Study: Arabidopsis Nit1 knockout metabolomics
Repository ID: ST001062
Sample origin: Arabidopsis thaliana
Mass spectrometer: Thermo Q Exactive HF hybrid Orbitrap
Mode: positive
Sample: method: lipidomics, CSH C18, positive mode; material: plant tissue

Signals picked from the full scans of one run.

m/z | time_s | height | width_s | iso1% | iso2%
523.267 | 82 | 6.1e5 | 4 | 33 | -
471.380 | 82 | 5.5e5 | 3 | 31 | -
496.341 | 83 | 3.2e6 | 3 | 27 | 6
409.274 | 84 | 1.8e6 | 3 | 28 | 5
395.277 | 85 | 1.5e6 | 3 | 23 | -
454.294 | 85 | 7.1e5 | 3 | 27 | -
390.322 | 85 | 6.6e5 | 3 | 24 | -
418.353 | 85 | 6.1e5 | 3 | 27 | -
672.424 | 85 | 5.9e5 | 7 | 43 | 11
149.024 | 85 | 3.8e6 | 9 | - | -
784.478 | 85 | 4.8e5 | 3 | 41 | -
615.246 | 88 | 5.0e5 | 3 | 39 | 20
163.133 | 89 | 1.3e6 | 5 | - | -
367.264 | 89 | 3.5e6 | 2 | 26 | 5
349.253 | 89 | 8.6e5 | 3 | - | -
149.024 | 90 | 3.6e6 | 3 | - | -
228.233 | 91 | 1.6e6 | 3 | 15 | -
375.322 | 91 | 7.5e5 | 3 | 24 | -
448.291 | 91 | 1.3e6 | 2 | 23 | -
403.233 | 91 | 1.3e6 | 3 | 18 | -
425.215 | 91 | 9.0e5 | 3 | 27 | -
825.477 | 91 | 7.0e5 | 3 | 47 | 13
261.243 | 91 | 6.8e5 | 2 | 14 | -
820.522 | 91 | 6.4e5 | 3 | 51 | 15
619.435 | 91 | 5.5e5 | 4 | 50 | -
618.427 | 91 | 5.1e5 | 6 | - | -
315.175 | 92 | 1.3e6 | 2 | 27 | -
305.248 | 92 | 7.8e5 | 7 | 21 | -
360.233 | 92 | 5.6e5 | 2 | 33 | -
293.248 | 93 | 9.5e5 | 3 | 20 | -
485.291 | 94 | 2.2e6 | 3 | 31 | 7
530.349 | 94 | 2.0e6 | 3 | 35 | 8
507.273 | 94 | 8.7e5 | 3 | 32 | 7
634.453 | 94 | 6.9e5 | 3 | 35 | 5
360.254 | 94 | 5.0e5 | 3 | 18 | -
510.356 | 94 | 4.1e6 | 3 | 26 | 4
676.456 | 94 | 3.9e6 | 3 | 38 | 6
523.268 | 94 | 1.7e6 | 4 | 35 | 7
590.427 | 94 | 7.6e5 | 3 | 34 | -
546.344 | 94 | 7.4e5 | 5 | 33 | -
583.416 | 95 | 4.3e6 | 4 | 43 | 12
149.024 | 95 | 4.2e6 | 4 | - | -
546.401 | 95 | 9.3e5 | 3 | 28 | -
502.375 | 95 | 8.6e5 | 3 | 32 | -
501.286 | 95 | 6.9e5 | 4 | 38 | -
242.285 | 95 | 1.7e6 | 3 | 21 | -
375.251 | 95 | 9.8e5 | 3 | 25 | -
370.296 | 95 | 9.7e5 | 3 | 20 | -
414.322 | 95 | 8.1e5 | 3 | 29 | -
458.348 | 95 | 8.0e5 | 3 | 33 | -
344.317 | 96 | 5.8e5 | 5 | 22 | -
284.332 | 97 | 1.8e6 | 3 | 18 | -
299.259 | 97 | 1.0e6 | 5 | 23 | -
214.080 | 97 | 1.3e6 | 10 | - | -
149.024 | 98 | 5.2e6 | 5 | - | -
702.472 | 98 | 3.5e6 | 3 | 40 | 9
375.322 | 98 | 1.6e6 | 2 | 26 | -
172.133 | 98 | 7.0e5 | 2 | 7 | -
634.409 | 98 | 6.3e5 | 3 | 26 | -
617.421 | 98 | 5.6e5 | 11 | - | -
784.477 | 98 | 5.2e5 | 3 | 51 | -
352.246 | 98 | 5.1e5 | 2 | 19 | -
671.273 | 98 | 8.4e5 | 3 | 59 | 29
256.300 | 99 | 9.3e5 | 4 | 18 | -
427.267 | 99 | 8.7e5 | 9 | 24 | -
422.312 | 99 | 5.9e5 | 7 | 30 | -
375.269 | 100 | 2.8e6 | 3 | 32 | 5
532.401 | 100 | 1.6e6 | 3 | 37 | 8
560.432 | 100 | 1.6e6 | 3 | 40 | 7
497.363 | 100 | 9.4e5 | 3 | 41 | 9
370.296 | 101 | 2.0e6 | 3 | 22 | -
353.269 | 101 | 1.1e6 | 3 | 25 | -
391.225 | 101 | 6.7e5 | 3 | 22 | -
692.451 | 102 | 1.7e6 | 3 | 46 | 8
660.425 | 102 | 1.6e6 | 3 | 40 | 9
328.321 | 102 | 7.8e5 | 3 | 26 | -
127.586 | 103 | 6.4e5 | 3 | - | -
590.297 | 103 | 6.3e5 | 4 | 36 | 33
163.133 | 103 | 1.4e6 | 12 | - | -
600.327 | 103 | 4.9e5 | 3 | 26 | -
530.349 | 104 | 5.2e6 | 3 | 35 | -
502.317 | 104 | 2.8e6 | 3 | 34 | 7
326.379 | 105 | 8.6e5 | 3 | 26 | -
639.403 | 105 | 5.0e5 | 18 | - | -
718.467 | 106 | 9.0e5 | 4 | 34 | 11
581.400 | 106 | 5.2e5 | 17 | 45 | -
149.024 | 107 | 4.3e6 | 7 | - | -
214.100 | 107 | 9.6e5 | 14 | - | -
674.441 | 108 | 9.8e5 | 6 | 45 | 9
786.493 | 108 | 7.8e5 | 3 | 41 | 14
427.267 | 108 | 7.8e5 | 3 | - | -
422.312 | 108 | 5.5e5 | 3 | 27 | -
149.024 | 110 | 5.3e6 | 12 | - | -
331.191 | 110 | 3.8e6 | 2 | 24 | 2
376.249 | 110 | 1.9e6 | 2 | 22 | -
353.173 | 110 | 1.2e6 | 2 | 20 | -
251.047 | 110 | 9.6e5 | 3 | 9 | -
401.284 | 110 | 5.1e5 | 3 | 33 | -
408.230 | 110 | 4.9e5 | 2 | 27 | -
676.419 | 111 | 6.1e5 | 3 | 40 | -
